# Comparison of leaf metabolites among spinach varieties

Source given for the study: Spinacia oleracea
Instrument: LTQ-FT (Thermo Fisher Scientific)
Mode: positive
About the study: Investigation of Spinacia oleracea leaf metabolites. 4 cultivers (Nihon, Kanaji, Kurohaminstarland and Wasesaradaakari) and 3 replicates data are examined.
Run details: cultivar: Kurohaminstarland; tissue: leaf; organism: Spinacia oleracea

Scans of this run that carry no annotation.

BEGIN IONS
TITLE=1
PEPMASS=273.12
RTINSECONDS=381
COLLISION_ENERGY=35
156.15 999
END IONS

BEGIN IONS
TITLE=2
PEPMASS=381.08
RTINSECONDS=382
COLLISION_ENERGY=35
201.10 999
219.09 966
312.04 444
313.06 807
345.06 123
END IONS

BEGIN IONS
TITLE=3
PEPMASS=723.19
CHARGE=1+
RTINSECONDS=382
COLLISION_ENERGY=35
380.82 65
441.15 999
500.49 230
606.44 442
END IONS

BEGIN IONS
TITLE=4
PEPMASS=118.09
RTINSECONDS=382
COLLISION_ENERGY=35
58.36 931
59.42 999
118.33 135
END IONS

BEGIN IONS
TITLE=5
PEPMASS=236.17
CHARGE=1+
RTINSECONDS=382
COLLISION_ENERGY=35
86.26 316
87.21 54
118.24 999
119.22 702
132.25 49
133.21 44
END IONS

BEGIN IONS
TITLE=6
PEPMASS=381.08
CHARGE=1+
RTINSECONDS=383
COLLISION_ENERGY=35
201.05 547
218.24 45
219.11 664
261.02 44
312.00 451
313.12 999
END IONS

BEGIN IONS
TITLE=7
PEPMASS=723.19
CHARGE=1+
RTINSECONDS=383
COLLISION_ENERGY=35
705.05 999
END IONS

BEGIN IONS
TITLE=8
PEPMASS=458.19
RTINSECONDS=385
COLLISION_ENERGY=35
134.34 705
295.16 418
421.29 476
439.82 999
END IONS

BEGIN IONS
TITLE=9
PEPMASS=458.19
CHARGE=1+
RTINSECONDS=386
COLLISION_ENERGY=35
134.19 996
163.13 112
259.19 256
276.72 343
277.83 955
295.88 999
END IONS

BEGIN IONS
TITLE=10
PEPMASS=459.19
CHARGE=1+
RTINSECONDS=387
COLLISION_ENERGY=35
338.48 999
END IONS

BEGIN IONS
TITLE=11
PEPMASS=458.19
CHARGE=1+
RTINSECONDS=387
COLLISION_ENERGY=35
278.16 106
295.77 999
343.02 171
439.97 66
END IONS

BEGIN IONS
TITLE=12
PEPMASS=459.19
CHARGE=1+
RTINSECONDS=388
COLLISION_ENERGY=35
136.90 961
187.34 327
417.34 999
END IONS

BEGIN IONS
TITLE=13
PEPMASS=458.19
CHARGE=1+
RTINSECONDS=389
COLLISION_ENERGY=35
277.46 999
296.07 432
325.04 297
361.27 582
412.73 949
END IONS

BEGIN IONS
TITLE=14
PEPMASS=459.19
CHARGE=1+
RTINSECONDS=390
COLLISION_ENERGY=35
135.05 999
311.96 259
441.18 533
END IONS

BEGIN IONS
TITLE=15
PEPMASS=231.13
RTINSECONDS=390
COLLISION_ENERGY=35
116.16 999
END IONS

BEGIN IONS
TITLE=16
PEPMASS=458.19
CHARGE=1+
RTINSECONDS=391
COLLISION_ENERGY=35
134.40 194
145.28 628
277.00 325
288.69 345
295.76 999
325.00 387
440.16 381
END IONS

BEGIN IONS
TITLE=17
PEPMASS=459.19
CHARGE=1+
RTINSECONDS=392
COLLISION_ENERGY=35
134.21 946
244.30 373
329.31 585
373.03 999
423.16 635
441.13 397
END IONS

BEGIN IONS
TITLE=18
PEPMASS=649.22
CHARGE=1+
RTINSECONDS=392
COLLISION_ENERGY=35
193.08 251
325.17 999
486.93 406
END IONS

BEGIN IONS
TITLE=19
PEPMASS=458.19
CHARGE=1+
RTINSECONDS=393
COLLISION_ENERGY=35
134.07 885
162.83 291
234.99 999
275.20 381
277.77 167
354.63 853
413.05 557
441.39 476
END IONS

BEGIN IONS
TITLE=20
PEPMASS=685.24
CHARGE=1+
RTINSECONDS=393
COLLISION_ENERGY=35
325.78 124
360.76 269
487.80 999
END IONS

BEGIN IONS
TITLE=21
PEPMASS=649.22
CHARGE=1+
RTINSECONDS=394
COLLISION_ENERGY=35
288.88 499
289.78 401
324.63 422
406.18 999
487.05 64
END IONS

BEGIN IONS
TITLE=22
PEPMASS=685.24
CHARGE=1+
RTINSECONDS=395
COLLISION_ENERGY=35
288.78 137
324.96 440
326.37 999
343.81 374
487.93 327
END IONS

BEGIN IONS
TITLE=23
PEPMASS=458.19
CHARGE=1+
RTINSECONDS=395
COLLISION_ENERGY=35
134.18 538
164.06 236
204.40 180
254.26 230
277.38 420
294.42 497
302.49 370
324.84 999
343.22 387
351.27 443
398.30 728
414.34 384
415.19 615
440.43 181
END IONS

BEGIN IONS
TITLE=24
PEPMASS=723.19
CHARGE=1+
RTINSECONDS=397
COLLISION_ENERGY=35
441.06 326
471.12 529
578.82 130
713.96 999
END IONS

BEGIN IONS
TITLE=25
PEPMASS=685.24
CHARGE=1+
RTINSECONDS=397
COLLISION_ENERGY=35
289.24 890
341.75 999
END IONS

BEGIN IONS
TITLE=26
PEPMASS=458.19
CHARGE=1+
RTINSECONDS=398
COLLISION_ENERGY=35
134.24 999
278.45 749
289.00 520
296.06 294
325.55 809
327.26 482
335.27 535
393.29 481
408.05 184
416.37 147
422.17 773
440.12 196
441.37 457
END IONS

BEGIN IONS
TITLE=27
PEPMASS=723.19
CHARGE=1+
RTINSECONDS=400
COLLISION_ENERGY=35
441.18 999
END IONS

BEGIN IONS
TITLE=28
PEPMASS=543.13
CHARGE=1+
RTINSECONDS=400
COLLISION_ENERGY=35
363.13 488
381.04 999
END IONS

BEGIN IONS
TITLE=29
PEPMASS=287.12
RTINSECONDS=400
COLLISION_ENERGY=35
168.13 127
169.22 44
186.09 999
197.18 176
241.21 68
269.17 72
END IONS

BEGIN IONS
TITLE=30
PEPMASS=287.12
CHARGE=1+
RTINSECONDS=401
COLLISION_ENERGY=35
168.12 153
169.27 52
186.14 999
197.09 175
241.13 71
269.17 76
END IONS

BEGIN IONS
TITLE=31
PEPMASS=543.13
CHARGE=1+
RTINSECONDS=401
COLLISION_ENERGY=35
363.12 470
381.17 999
END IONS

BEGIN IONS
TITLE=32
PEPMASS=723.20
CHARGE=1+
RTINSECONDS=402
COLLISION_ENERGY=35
440.73 999
500.54 259
543.13 372
554.99 100
704.84 924
END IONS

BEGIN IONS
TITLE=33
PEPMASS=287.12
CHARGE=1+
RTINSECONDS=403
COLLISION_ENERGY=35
168.15 140
186.12 999
197.16 171
241.17 72
269.10 80
END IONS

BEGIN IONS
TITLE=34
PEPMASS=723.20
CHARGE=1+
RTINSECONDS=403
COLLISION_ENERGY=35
367.09 185
381.16 541
440.96 999
470.51 323
542.99 487
680.38 91
704.78 326
END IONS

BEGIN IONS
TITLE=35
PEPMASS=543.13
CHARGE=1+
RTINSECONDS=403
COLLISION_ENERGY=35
363.14 475
381.12 999
END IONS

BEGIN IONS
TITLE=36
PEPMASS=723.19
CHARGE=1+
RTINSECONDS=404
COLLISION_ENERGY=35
321.11 127
440.90 999
500.99 114
543.11 186
588.77 317
END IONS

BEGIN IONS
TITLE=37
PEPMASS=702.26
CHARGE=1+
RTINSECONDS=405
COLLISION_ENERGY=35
433.32 999
END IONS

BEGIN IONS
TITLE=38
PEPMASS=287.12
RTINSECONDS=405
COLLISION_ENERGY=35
168.13 131
186.11 999
197.09 153
241.23 64
269.13 60
END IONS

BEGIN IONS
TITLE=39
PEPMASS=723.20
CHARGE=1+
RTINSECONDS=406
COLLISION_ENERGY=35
261.10 459
440.82 386
441.49 76
475.14 160
500.54 197
542.98 604
666.19 355
680.45 999
705.54 107
END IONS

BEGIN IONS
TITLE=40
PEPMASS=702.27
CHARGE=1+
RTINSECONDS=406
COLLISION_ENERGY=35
226.33 999
456.58 515
511.16 516
651.64 735
684.81 351
END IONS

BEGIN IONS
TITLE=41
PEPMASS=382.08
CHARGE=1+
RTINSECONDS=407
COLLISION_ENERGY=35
201.05 65
202.12 53
220.08 40
312.92 61
313.95 999
END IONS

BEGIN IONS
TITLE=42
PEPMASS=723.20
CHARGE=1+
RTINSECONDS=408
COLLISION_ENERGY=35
440.39 950
441.07 999
500.46 483
543.04 492
560.55 198
561.27 445
585.10 352
705.11 868
END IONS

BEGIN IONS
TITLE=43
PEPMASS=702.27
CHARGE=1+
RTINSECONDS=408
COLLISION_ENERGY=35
573.25 583
685.29 999
END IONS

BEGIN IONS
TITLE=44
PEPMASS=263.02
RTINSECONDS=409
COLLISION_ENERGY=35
130.24 194
148.26 148
172.08 65
217.10 731
227.13 194
228.09 260
245.02 999
END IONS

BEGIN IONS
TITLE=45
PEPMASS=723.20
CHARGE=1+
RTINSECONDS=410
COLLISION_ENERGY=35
264.19 385
439.85 999
469.01 646
502.08 288
512.81 611
680.31 552
693.07 393
END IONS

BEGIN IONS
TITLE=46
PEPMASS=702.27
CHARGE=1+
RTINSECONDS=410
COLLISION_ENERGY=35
353.93 224
386.15 117
492.06 124
580.03 999
END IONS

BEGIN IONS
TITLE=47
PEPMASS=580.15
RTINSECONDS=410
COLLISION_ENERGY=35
202.10 56
220.95 58
238.02 999
335.06 61
366.60 59
367.21 167
368.24 115
547.12 40
548.30 55
563.30 49
END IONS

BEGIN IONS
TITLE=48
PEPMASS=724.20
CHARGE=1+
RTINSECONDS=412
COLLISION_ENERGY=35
270.70 743
330.12 152
512.99 159
573.99 999
592.37 559
693.93 369
706.17 513
END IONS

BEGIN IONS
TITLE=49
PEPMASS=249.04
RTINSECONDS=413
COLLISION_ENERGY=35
115.03 71
120.29 122
130.14 66
148.09 131
173.18 187
174.23 46
185.20 70
191.58 42
199.66 101
203.03 76
210.42 137
212.14 152
213.14 175
214.17 72
221.30 42
230.24 127
231.21 999
232.22 548
240.52 163
END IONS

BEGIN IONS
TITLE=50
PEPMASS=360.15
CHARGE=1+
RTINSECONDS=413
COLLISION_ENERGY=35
148.18 95
185.13 190
196.14 78
198.17 469
213.14 517
223.14 92
227.26 138
228.25 49
244.20 42
245.22 184
259.17 70
263.19 55
270.14 930
272.10 65
288.87 62
294.15 260
306.15 65
307.18 60
324.10 541
324.98 271
342.16 999
343.06 166
344.97 88
346.17 65
END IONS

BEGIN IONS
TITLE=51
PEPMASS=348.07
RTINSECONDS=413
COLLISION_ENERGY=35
119.25 52
136.10 999
END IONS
